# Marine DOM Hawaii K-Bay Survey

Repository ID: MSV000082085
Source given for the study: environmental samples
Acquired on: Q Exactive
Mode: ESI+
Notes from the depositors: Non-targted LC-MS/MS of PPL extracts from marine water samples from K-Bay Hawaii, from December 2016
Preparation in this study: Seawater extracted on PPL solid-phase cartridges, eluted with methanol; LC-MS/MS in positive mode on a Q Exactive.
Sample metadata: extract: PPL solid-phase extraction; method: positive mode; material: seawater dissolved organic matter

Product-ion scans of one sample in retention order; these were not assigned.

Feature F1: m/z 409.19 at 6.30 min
409.1890   100; 375.1400   72; 375.1836   62; 393.1479   54; 329.1427   48; 347.1477   47; 329.1677   46; 285.1480   44; 391.1764   44; 393.1994   42
373.1662   38; 392.1729   34; 173.0971   34; 301.1430   34; 227.1074   33; 327.1583   33; 345.1696   32; 357.1703   32; 199.1122   32; 347.1808   32
121.1013   31; 331.1543   31; 225.1276   31; 299.1630   30; 215.1083   30; 159.1166   30; 243.1384   30; 311.1634   29

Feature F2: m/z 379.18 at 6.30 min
345.1701   100; 361.1642   76; 363.1825   74; 315.1583   73; 317.1749   67; 363.1404   61; 273.1486   52; 333.1699   52; 299.1631   50; 317.1378   50
362.1620   49; 297.1482   48; 255.1380   48; 343.1543   48; 327.1584   45; 334.2045   43; 345.1330   42; 213.1268   41; 227.1429   41; 171.1166   40
269.1532   39; 157.1013   39; 319.1545   38; 161.0963   37; 173.0957   37; 187.1121   37; 145.1007   36; 301.1426   36

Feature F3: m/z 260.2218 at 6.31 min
242.2115   100; 243.2148   22; 88.0394   18; 196.2060   15; 97.1012   15; 83.0857   14; 260.2220   13; 76.0396   7; 111.1169   5; 84.0810   4
197.2095   3; 98.0963   2; 81.0700   2; 85.1013   2; 95.0857   2; 173.0960   2; 201.0892   2; 215.1072   2; 109.1010   1; 201.1277   1
233.1289   1; 147.1171   1; 98.1044   1; 128.1433   1; 159.0806   1; 243.1385   1; 105.0698   1; 187.1119   1

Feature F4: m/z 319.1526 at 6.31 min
319.1526   100; 301.1430   23; 273.1484   20; 171.1167   15; 227.1431   14; 301.1798   14; 157.1009   13; 255.1377   13; 95.0856   13; 213.1283   12
133.1016   12; 173.0965   12; 302.1426   11; 195.1164   11; 143.0855   11; 159.1170   11; 302.1774   11; 99.0440   10; 119.0854   10; 161.0963   10
121.0648   10; 231.1387   10; 107.0856   10; 185.1323   10; 259.1332   10; 257.1531   10; 145.1014   10; 81.0700   10

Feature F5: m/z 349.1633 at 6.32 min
349.1632   100; 331.1538   38; 285.1480   30; 315.1585   28; 333.1702   27; 303.1586   22; 243.1376   22; 157.1015   21; 271.1328   21; 257.1534   18
229.1223   18; 197.1326   17; 121.0650   17; 313.1426   17; 107.0855   17; 145.1012   17; 287.1635   16; 332.1535   16; 159.1170   16; 332.1877   15
331.1914   15; 225.1278   15; 161.0959   15; 171.1168   15; 109.0651   14; 269.1531   14; 215.1080   14; 183.1375   14

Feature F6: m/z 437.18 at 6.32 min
437.1758   100; 403.1751   53; 375.1808   44; 421.1897   44; 357.1699   37; 109.0648   30; 119.0858   28; 419.1680   27; 385.1633   27; 267.1383   23
313.1431   23; 229.1227   22; 133.1012   21; 157.1013   21; 107.0857   21; 173.0959   21; 131.0855   19; 171.1168   19; 99.0439   19; 145.1012   19
271.1318   19; 339.1596   19; 361.1641   19; 183.1165   18; 121.1013   18; 95.0492   18; 199.1118   18; 311.1633   18

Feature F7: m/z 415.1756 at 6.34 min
415.1763   100; 163.0758   22; 381.1494   19; 375.1413   18; 367.1385   18; 105.0698   18; 335.1490   15; 107.0855   15; 109.0649   15; 381.1909   15
321.1338   14; 83.0493   14; 317.1373   14; 349.1293   14; 363.1426   14; 123.0804   14; 217.1228   13; 303.1227   13; 157.1012   13; 353.1613   13
363.1799   13; 161.0961   13; 399.1637   13; 147.0802   13; 165.0910   13; 275.1269   13; 173.0960   13; 203.1070   12

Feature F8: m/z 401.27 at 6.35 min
210.1490   100; 100.1121   35; 242.1750   32; 369.2383   30; 182.1540   28; 337.2115   23; 211.1521   17; 111.0440   16; 401.2653   16; 228.1596   15
259.2013   13; 128.0706   13; 114.0914   11; 370.2433   10; 227.1756   8; 243.1779   6; 338.2126   5; 140.0707   5; 361.1633   5; 83.0857   5
83.0492   4; 107.0855   4; 367.1785   4; 115.0753   4; 97.0648   3; 143.0705   3; 147.0805   3; 163.0754   3

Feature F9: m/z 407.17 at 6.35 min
407.1673   100; 373.1648   31; 391.1773   27; 327.1582   23; 389.1546   21; 345.1698   19; 343.1532   18; 107.0857   18; 389.2036   18; 255.1381   17
157.1012   17; 109.0648   17; 371.1440   16; 361.1649   16; 371.1890   15; 203.1071   15; 315.1581   15; 311.1284   15; 269.1534   15; 343.1917   14
375.1440   14; 297.1484   14; 299.1637   14; 325.1422   14; 283.1326   14; 329.1398   14; 241.1219   14; 301.1425   13

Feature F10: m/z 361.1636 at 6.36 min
361.1631   100; 343.1538   22; 315.1587   16; 297.1476   14; 344.1547   10; 255.1377   10; 345.1693   9; 283.1326   9; 269.1526   9; 157.1012   9
119.0856   8; 109.0647   8; 299.1627   8; 121.1011   8; 133.1010   8; 159.1168   8; 241.1220   8; 83.0494   7; 93.0698   7; 173.0963   7
195.1170   7; 145.1008   7; 135.0803   7; 107.0854   7; 105.0698   7; 171.1171   7; 285.1215   7; 185.0957   7

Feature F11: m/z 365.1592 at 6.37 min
365.1577   100; 349.1647   46; 331.1534   41; 343.1126   40; 303.1583   34; 347.1484   28; 301.1425   26; 285.1479   25; 319.1536   24; 171.1165   22
347.1856   21; 243.1377   20; 213.1277   20; 199.1119   19; 245.1181   19; 301.1792   19; 109.0649   18; 313.1429   18; 187.1122   18; 259.1332   17
119.0852   17; 145.1012   17; 241.1228   17; 173.0963   17; 273.1485   17; 121.0645   16; 348.1875   16; 157.1014   16

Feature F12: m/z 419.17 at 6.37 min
419.1679   100; 401.1552   14; 109.0648   11; 403.1747   10; 385.1641   10; 357.1691   9; 145.1011   8; 123.0803   8; 105.0700   8; 157.1013   8
169.1015   7; 387.1433   7; 147.0803   7; 121.0650   7; 133.1015   7; 383.1885   7; 309.1477   7; 87.0442   7; 355.1546   7; 373.1634   7
375.1795   7; 83.0492   7; 281.1525   7; 187.1117   7; 95.0492   6; 119.0858   6; 225.1273   6; 255.1366   6

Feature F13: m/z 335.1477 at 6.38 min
335.1469   100; 319.1525   27; 317.1745   26; 289.1436   26; 317.1382   20; 299.1632   17; 243.1386   17; 145.1012   17; 271.1351   16; 173.0959   16
318.1736   15; 119.0854   15; 171.1170   14; 159.1164   14; 229.1226   14; 157.1013   14; 299.1275   14; 187.1120   14; 273.1485   14; 271.1688   14
107.0858   13; 161.0967   13; 245.1537   13; 121.1011   13; 183.1172   12; 215.1064   12; 201.1276   12; 123.0804   11

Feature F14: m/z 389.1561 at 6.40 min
389.1569   100; 371.1889   14; 371.1473   13; 325.1436   10; 119.0855   10; 161.0961   10; 121.0647   10; 107.0855   9; 149.0958   9; 373.1660   9
343.1550   8; 135.0801   8; 327.1577   8; 109.0647   8; 145.1010   8; 189.0906   8; 131.0855   7; 325.1802   7; 159.0802   7; 157.1012   7
133.1012   7; 297.1477   7; 105.0697   7; 283.1326   7; 209.1329   7; 349.1652   7; 343.1905   7; 93.0701   7

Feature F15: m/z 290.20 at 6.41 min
273.1487   100; 245.1550   99; 101.0596   90; 171.1167   81; 231.1012   73; 245.1167   68; 157.1015   61; 185.0964   55; 231.1373   53; 145.1013   53
273.1122   52; 217.1218   51; 159.1169   48; 185.1318   48; 187.1120   48; 213.0913   47; 199.1118   46; 203.1065   44; 95.0857   44; 189.0907   42
227.1068   42; 161.0966   41; 133.1011   41; 119.0857   40; 227.1431   39; 149.0967   38; 255.1384   38; 189.1277   38

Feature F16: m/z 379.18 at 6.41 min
345.1702   100; 361.1650   87; 363.1831   87; 363.1402   67; 343.1545   65; 315.1593   65; 362.1619   64; 317.1747   62; 301.1428   60; 299.1633   59
255.1382   57; 227.1429   53; 333.1696   53; 273.1488   53; 345.1327   52; 283.1063   51; 159.1171   50; 269.1532   50; 241.1206   49; 119.0857   47
123.0805   46; 327.1578   45; 319.1515   45; 145.1016   44; 215.1082   44; 245.1176   44; 83.0493   43; 271.1677   43

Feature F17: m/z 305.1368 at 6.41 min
305.1366   100; 287.1637   19; 259.1324   16; 287.1277   16; 171.1176   15; 199.1121   14; 157.1011   14; 259.1680   14; 203.1063   13; 288.1623   12
241.1591   12; 119.0857   11; 159.1169   11; 173.0962   11; 145.1014   11; 241.1219   11; 107.0856   11; 173.1328   11; 187.1118   10; 143.0857   10
95.0856   10; 161.0960   10; 269.1533   10; 243.1384   10; 131.0857   9; 245.1534   9; 199.1476   9; 217.1224   9

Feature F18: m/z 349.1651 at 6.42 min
349.1631   100; 331.1533   32; 303.1584   23; 285.1483   21; 257.1532   19; 333.1700   18; 229.1225   16; 271.1322   16; 243.1378   16; 313.1428   16
333.1324   15; 157.1010   15; 107.0854   14; 332.1526   14; 331.1903   13; 287.1633   13; 215.1080   13; 225.1291   13; 109.0650   13; 171.1173   13
121.1013   13; 269.1535   13; 201.1272   12; 145.1013   12; 83.0494   12; 119.0860   12; 123.0806   12; 185.1328   12

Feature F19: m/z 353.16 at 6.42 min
319.1534   100; 337.1645   98; 353.1596   93; 273.1483   70; 291.1582   63; 335.1487   54; 101.0598   51; 275.1273   50; 301.1425   45; 159.1171   42
229.1232   42; 231.1382   41; 317.1373   41; 157.1013   38; 107.0855   35; 289.1431   35; 173.0965   35; 123.0806   35; 187.1123   34; 85.0286   34
233.1165   34; 175.1117   33; 243.1381   33; 133.1011   33; 95.0858   32; 161.0963   32; 105.0700   32; 121.1012   32

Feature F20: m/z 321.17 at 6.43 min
321.1684   100; 303.1582   37; 257.1531   31; 243.1372   28; 101.0597   26; 145.1012   25; 215.1435   25; 275.1626   24; 304.1575   23; 173.1330   22
275.1300   21; 204.1384   21; 173.0962   20; 171.1169   20; 159.1167   20; 215.1073   20; 119.0857   19; 187.1111   19; 259.1323   19; 157.1013   19
285.1478   18; 133.1012   18; 303.1213   18; 105.0700   17; 109.0650   17; 261.1490   16; 107.0856   15; 121.1010   15

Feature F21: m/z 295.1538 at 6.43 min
295.1521   100; 277.1439   33; 119.0856   26; 107.0858   26; 231.1381   23; 217.1225   22; 133.1011   20; 175.1119   20; 149.0966   19; 109.0647   19
95.0856   19; 161.0962   19; 123.0806   18; 115.0754   18; 191.1071   18; 189.1278   17; 259.1332   17; 235.1333   17; 120.0810   17; 219.1020   17
177.0911   16; 147.0805   16; 159.1172   16; 279.1221   16; 173.0963   15; 121.1011   15; 151.0753   15; 83.0494   15

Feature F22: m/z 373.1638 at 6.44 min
373.1636   100; 339.1451   12; 355.1534   11; 109.0649   11; 107.0857   11; 135.0806   9; 142.9388   9; 333.1311   8; 145.1013   8; 83.0493   8
171.1174   8; 105.0700   8; 123.0805   8; 279.1228   8; 121.0648   8; 333.1684   8; 203.1062   7; 81.0702   7; 147.1171   7; 281.1528   7
119.0858   7; 149.0961   7; 211.1123   7; 157.1009   7; 95.0858   7; 261.1122   7; 325.1285   7; 161.0963   7

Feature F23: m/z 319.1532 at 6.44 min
319.1529   100; 301.1433   25; 273.1483   21; 171.1170   18; 255.1373   17; 157.1012   17; 145.1010   14; 301.1791   13; 159.1169   13; 185.1328   13
119.0856   13; 227.1434   13; 133.1012   12; 213.1277   12; 241.1227   12; 199.1116   12; 302.1405   12; 213.0916   11; 273.1842   11; 302.1771   10
83.0494   10; 107.0854   10; 231.1383   10; 105.0700   10; 109.0650   9; 283.1331   9; 229.1229   9; 143.0852   9

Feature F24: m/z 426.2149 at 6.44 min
391.1783   100; 345.1701   75; 363.1830   64; 331.1537   56; 313.1421   51; 409.1927   49; 373.1643   49; 349.1677   48; 215.1076   47; 119.0857   45
426.2094   43; 189.0908   43; 327.1580   42; 121.1012   41; 363.1420   41; 173.0964   40; 83.0494   40; 377.1597   40; 109.0648   39; 391.1366   39
255.1380   39; 157.1010   38; 257.1167   37; 299.1633   35; 95.0855   35; 392.1771   35; 85.0649   35; 345.1328   34

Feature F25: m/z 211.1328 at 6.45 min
135.0805   100; 151.1118   82; 109.0649   66; 153.0911   65; 193.1225   61; 107.0856   56; 147.1168   39; 95.0856   36; 211.1334   34; 123.1168   33
151.0756   33; 149.1325   33; 119.0856   31; 133.1012   31; 81.0702   30; 85.0649   29; 165.1281   28; 93.0700   28; 123.0802   28; 137.0597   28
175.1124   27; 197.0807   27; 113.0597   27; 109.1011   27; 166.1589   26; 137.0962   26; 105.0700   25; 194.1539   24

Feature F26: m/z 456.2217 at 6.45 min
403.1746   100; 421.1938   90; 357.1699   83; 177.0914   75; 447.3478   73; 95.0857   71; 135.0804   70; 343.1546   69; 109.0648   69; 107.0854   68
119.0857   68; 315.1584   67; 375.1811   65; 439.1605   64; 121.1013   64; 121.0650   63; 83.0493   63; 109.1014   62; 201.1122   60; 415.1726   58
421.1437   58; 245.1167   57; 101.0597   56; 147.0804   53; 361.1688   53; 175.1121   53; 173.0964   53; 187.1122   52

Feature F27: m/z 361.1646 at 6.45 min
361.1634   100; 343.1545   19; 315.1586   16; 297.1478   15; 107.0854   12; 269.1553   11; 255.1388   10; 345.1687   10; 344.1885   10; 283.1322   9
157.1009   9; 299.1626   9; 325.1434   9; 169.1007   8; 119.0857   8; 133.1012   8; 321.1691   8; 109.0648   8; 343.1925   8; 171.1166   7
159.0805   7; 241.1226   7; 344.1534   7; 81.0702   7; 199.1116   7; 135.0806   7; 197.1320   7; 316.1593   7

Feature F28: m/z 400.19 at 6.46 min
365.1586   100; 369.1419   94; 204.1748   91; 319.1544   76; 347.1484   60; 359.1473   58; 301.1429   54; 109.0649   54; 305.1385   53; 333.1334   51
145.1011   50; 337.1678   49; 287.1275   47; 159.1170   46; 383.1759   46; 173.0962   46; 171.1169   45; 93.0700   45; 351.1437   43; 123.0806   43
259.1320   43; 133.1013   43; 111.0441   41; 203.1063   41; 119.0858   40; 231.1377   39; 107.0855   38; 273.1491   38

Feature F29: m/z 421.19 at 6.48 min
421.1873   100; 403.1734   41; 387.1844   35; 341.1754   26; 357.1673   26; 405.1984   24; 359.1873   24; 315.1586   24; 297.1476   22; 199.1117   22
119.0856   22; 405.1535   21; 269.1533   21; 388.8631   21; 346.8540   21; 385.1644   20; 93.0700   20; 133.1012   19; 283.1321   19; 203.1061   19
343.1537   18; 369.1682   18; 109.0650   18; 387.1425   18; 215.1069   18; 135.0804   18; 123.0803   18; 311.1629   18

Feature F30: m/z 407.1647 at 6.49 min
407.1674   100; 113.0233   30; 391.1759   21; 389.1548   20; 373.1652   18; 345.1694   18; 327.1584   15; 241.1235   13; 329.1379   13; 299.1637   13
119.0853   13; 261.1089   11; 371.1454   11; 361.1640   11; 161.0963   11; 343.1546   10; 375.1442   10; 255.1386   10; 390.1945   10; 145.1012   10
267.1387   10; 157.1012   10; 95.0493   10; 107.0855   9; 173.0964   9; 343.1910   9; 131.0857   9; 109.0648   9

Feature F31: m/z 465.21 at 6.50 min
447.3458   100; 449.1819   100; 403.1748   88; 171.1170   88; 119.0856   85; 431.2094   78; 385.1633   78; 157.1015   74; 187.1117   70; 431.1643   70
123.0802   67; 109.0648   66; 173.0963   64; 367.1533   64; 109.1013   62; 95.0856   62; 215.1071   61; 413.2013   61; 229.1226   61; 121.1015   61
241.1226   57; 417.1536   57; 189.0912   57; 185.0960   56; 83.0493   56; 447.2083   56; 107.0855   56; 95.0491   56

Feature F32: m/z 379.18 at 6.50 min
345.1701   100; 361.1649   94; 315.1588   82; 363.1829   70; 317.1748   69; 333.1697   63; 343.1542   58; 299.1623   56; 269.1534   55; 297.1490   53
327.1591   53; 107.0856   52; 301.1427   52; 363.1422   50; 83.0494   49; 145.1011   49; 135.0804   49; 255.1389   47; 171.1163   47; 210.1120   46
133.1010   46; 362.1639   44; 187.1117   44; 157.1014   44; 229.1231   44; 215.1064   44; 199.1111   43; 109.1014   43

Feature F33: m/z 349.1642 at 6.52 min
349.1631   100; 331.1539   31; 285.1484   26; 333.1702   25; 303.1583   22; 243.1377   21; 313.1425   19; 331.1907   18; 315.1584   18; 257.1539   18
159.1169   18; 287.1635   17; 229.1223   17; 157.1011   16; 269.1538   16; 271.1325   15; 187.1123   15; 173.0957   15; 289.1439   14; 332.1545   14
119.0855   14; 133.1012   14; 286.1508   13; 171.1165   13; 93.0697   13; 333.1326   13; 201.0905   13; 313.1797   13

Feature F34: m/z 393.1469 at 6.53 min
393.1496   100; 183.1373   15; 261.1099   13; 377.1581   11; 375.1822   9; 359.1473   9; 331.1520   8; 313.1409   7; 375.1404   7; 376.1793   7
329.1737   6; 269.1535   6; 359.1852   6; 229.1219   6; 269.1191   6; 241.1213   5; 357.1679   5; 183.1163   5; 283.1311   5; 227.1065   5
135.0804   5; 311.1612   5; 133.1004   5; 297.1469   5; 109.0644   5; 285.1473   5; 119.0851   5; 145.1004   5

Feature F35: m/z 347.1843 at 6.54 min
347.1848   100; 329.1750   37; 329.1379   29; 330.1735   27; 255.1376   26; 283.1685   23; 119.0858   23; 199.1120   23; 157.1012   22; 301.1432   21
107.0855   19; 311.1652   19; 213.1277   19; 287.1288   19; 283.1329   18; 241.1224   16; 209.1328   16; 185.0960   16; 105.0700   16; 123.0806   16
147.0806   15; 171.1169   15; 81.0702   15; 121.1013   15; 159.1166   15; 183.1168   15; 173.0960   15; 145.1015   15

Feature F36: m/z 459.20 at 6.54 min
447.3471   100; 105.0697   84; 441.1903   79; 107.0855   77; 83.0492   77; 419.1688   77; 121.1010   75; 121.0647   74; 97.0648   73; 123.0806   72
173.0957   71; 187.1122   70; 133.1008   68; 145.1011   67; 135.0800   67; 93.0700   66; 119.0855   62; 109.0648   40; 407.1716   40; 189.0910   38
161.0963   38; 175.1121   38; 185.0966   38; 393.1557   37; 151.0754   37; 87.0443   36; 361.1659   35; 163.0755   35

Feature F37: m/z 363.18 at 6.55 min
363.1797   100; 345.1697   38; 317.1750   31; 347.1488   30; 299.1638   27; 327.1591   27; 346.2051   25; 347.1856   23; 301.1429   22; 171.1167   22
257.1532   21; 107.0855   20; 157.1010   20; 239.1435   19; 119.0855   19; 285.1480   19; 329.1417   19; 303.1584   18; 159.1169   18; 109.0649   18
203.1061   18; 229.1230   17; 286.1793   17; 225.1278   17; 329.1682   17; 215.1076   17; 81.0703   16; 346.1653   16

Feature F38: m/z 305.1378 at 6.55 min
305.1358   100; 287.1637   19; 259.1323   16; 159.1169   11; 171.1168   11; 287.1281   11; 259.1684   11; 203.1069   11; 157.1018   10; 269.1534   10
175.1117   9; 288.1631   9; 133.1010   9; 241.1223   9; 245.1172   9; 185.0962   9; 185.1328   9; 145.1011   8; 161.0963   8; 243.1379   8
227.1063   8; 95.0854   8; 201.1271   8; 113.0598   8; 274.1097   7; 131.0853   7; 217.1222   7; 213.1273   7

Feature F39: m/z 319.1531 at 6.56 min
319.1529   100; 301.1432   30; 287.1018   26; 255.1374   20; 273.1485   20; 301.1794   19; 119.0855   19; 171.1165   18; 241.1214   15; 157.1005   15
213.1273   14; 259.1341   13; 231.1379   13; 185.1323   13; 199.1117   12; 227.1435   12; 133.1011   12; 159.1170   12; 107.0856   12; 302.1781   11
173.0959   11; 143.0853   11; 213.0911   11; 169.1011   11; 120.0445   11; 105.0700   11; 189.0909   11; 161.0958   11

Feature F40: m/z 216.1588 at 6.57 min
184.1332   100; 121.1012   40; 139.1117   33; 185.1364   15; 156.1384   13; 138.1276   13; 149.0961   11; 81.0700   10; 93.0699   9; 97.1012   8
111.1168   5; 95.0855   5; 97.0648   5; 166.1226   4; 131.0855   4; 122.1045   4; 140.1151   4; 107.0855   4; 167.1064   3; 79.0544   3
83.0492   2; 185.1175   2; 155.0857   2; 101.0597   2; 100.0757   2; 86.0601   2; 171.1380   1; 150.0999   1

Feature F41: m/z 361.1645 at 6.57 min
361.1632   100; 343.1534   21; 315.1580   18; 297.1483   14; 344.1518   12; 345.1700   12; 227.1428   12; 171.1163   11; 344.1912   11; 299.1632   10
119.0856   10; 325.1430   9; 95.0855   9; 109.0649   9; 327.1577   9; 107.0856   9; 161.0963   9; 241.1224   9; 131.0854   8; 215.1069   8
121.1013   8; 145.1011   8; 159.1173   8; 135.0803   8; 185.0961   8; 83.0493   7; 211.1114   7; 237.1282   7

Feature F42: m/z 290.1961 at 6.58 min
117.0546   100; 245.1552   71; 273.1485   65; 157.1014   60; 231.1380   60; 119.0855   56; 145.1013   56; 171.1166   52; 231.1021   46; 185.1325   41
159.1170   41; 273.1114   41; 135.0803   40; 199.1118   38; 245.1174   38; 109.0648   35; 227.1427   35; 173.0959   35; 133.1015   35; 213.1276   35
187.0964   34; 189.1274   34; 273.1842   33; 95.0854   33; 105.0699   33; 131.0855   33; 187.1119   32; 227.1069   32

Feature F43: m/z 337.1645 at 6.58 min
337.1628   100; 303.1582   41; 319.1537   41; 273.1483   41; 321.1697   38; 301.1427   37; 315.1156   29; 203.1070   29; 145.1013   29; 321.1325   28
185.1324   27; 217.1226   26; 173.0965   26; 133.1010   26; 320.1551   26; 159.1168   25; 231.1386   25; 291.1591   24; 171.1163   23; 187.1114   23
259.1328   21; 157.1013   21; 275.1639   21; 257.1534   21; 245.1550   19; 105.0698   18; 213.1273   18; 107.0856   18

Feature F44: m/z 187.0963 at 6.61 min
111.0440   100; 101.0597   89; 129.0546   58; 187.0965   58; 83.0493   28; 147.0652   14; 112.0473   8; 141.0909   6; 95.0855   6; 102.0630   6
130.0579   5; 169.0860   5; 123.0803   3; 85.0286   3; 88.0216   3; 84.0525   2; 109.1012   2; 81.0700   1; 90.9477   1; 148.0682   1
83.0857   1

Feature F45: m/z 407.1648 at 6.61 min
407.1670   100; 261.1096   15; 373.1633   14; 391.1779   13; 345.1695   13; 327.1585   11; 389.1533   11; 119.0855   10; 229.1224   10; 133.1015   9
343.1545   9; 107.0853   9; 375.1407   9; 389.1961   8; 241.1224   8; 157.1011   8; 171.1170   8; 109.0648   8; 283.1322   8; 173.0964   8
329.1747   8; 135.0804   8; 213.1275   8; 371.1864   7; 331.1531   7; 283.1682   7; 197.1329   7; 361.1641   7

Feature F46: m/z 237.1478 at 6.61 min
237.1481   100; 159.1170   22; 123.0805   16; 103.0754   14; 219.1380   14; 181.0860   13; 177.1272   10; 163.0754   9; 89.0598   8; 177.0911   8
135.0803   7; 121.0647   7; 161.0961   7; 119.0856   7; 133.1012   6; 191.1060   6; 121.1009   6; 149.0963   6; 109.0650   6; 110.0725   6
191.1432   6; 93.0700   6; 131.0854   5; 151.0754   5; 137.0598   5; 173.1326   5; 221.1747   5; 179.1064   5

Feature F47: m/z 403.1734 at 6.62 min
403.1729   100; 385.1616   13; 145.1010   8; 119.0857   8; 147.0801   8; 271.1881   8; 95.0492   8; 107.0855   8; 171.1167   7; 95.0858   7
363.1411   7; 387.1808   7; 357.1696   6; 177.0909   6; 93.0698   6; 237.1276   6; 111.0804   6; 173.0958   6; 125.0600   6; 133.1008   6
199.1118   6; 227.1064   6; 151.0758   6; 81.0700   6; 109.0647   6; 105.0699   6; 175.0751   6; 83.0491   6

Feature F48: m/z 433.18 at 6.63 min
433.1829   100; 415.1727   15; 119.0856   13; 271.1874   12; 417.1900   12; 369.1690   10; 133.1010   10; 199.1116   10; 151.0752   10; 109.0648   10
239.1064   10; 95.0490   10; 123.0807   10; 145.1010   9; 165.0910   9; 121.0645   9; 399.1775   9; 157.1014   8; 107.0854   8; 175.0756   8
111.0438   8; 121.1013   8; 173.0964   8; 163.0752   8; 370.1692   8; 227.1437   8; 183.1167   8; 83.0493   8

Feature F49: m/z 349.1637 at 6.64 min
349.1633   100; 331.1533   34; 285.1482   31; 333.1698   29; 303.1585   27; 243.1383   25; 257.1538   21; 229.1235   20; 331.1907   20; 287.1644   17
145.1014   16; 271.1326   16; 313.1428   16; 313.1785   16; 269.1537   16; 107.0856   16; 333.1331   16; 315.1584   15; 187.1113   15; 185.1332   15
183.1168   14; 119.0854   14; 332.1880   14; 332.1579   14; 289.1425   14; 225.1272   14; 157.1014   13; 161.0963   13

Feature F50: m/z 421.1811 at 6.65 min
421.1862   100; 387.1832   31; 403.1720   21; 357.1694   20; 199.1121   20; 341.1751   19; 385.1646   19; 405.1938   19; 107.0856   19; 311.1632   18
241.1224   18; 157.1013   18; 375.1802   17; 95.0854   17; 405.1534   17; 135.0805   17; 171.1171   16; 269.1534   16; 109.0650   15; 339.1596   15
119.0855   15; 133.1013   15; 359.1870   15; 145.1014   15; 183.1171   14; 215.1072   14; 269.1178   14; 195.1169   14

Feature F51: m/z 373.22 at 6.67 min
373.2202   100; 119.0855   1; 355.1549   1; 157.1016   1; 123.0804   1; 333.1323   1; 109.1011   1; 195.1011   1; 95.0858   1; 281.1546   1
327.1583   1; 107.0854   1; 133.1016   1; 211.1116   1; 85.0285   1; 171.1168   1; 121.1014   1; 109.0647   1; 135.0804   1; 159.1167   1
325.1291   1; 137.0598   1; 161.0955   1; 93.0700   1; 315.1808   1; 187.1115   1; 151.0749   1; 311.1889   1
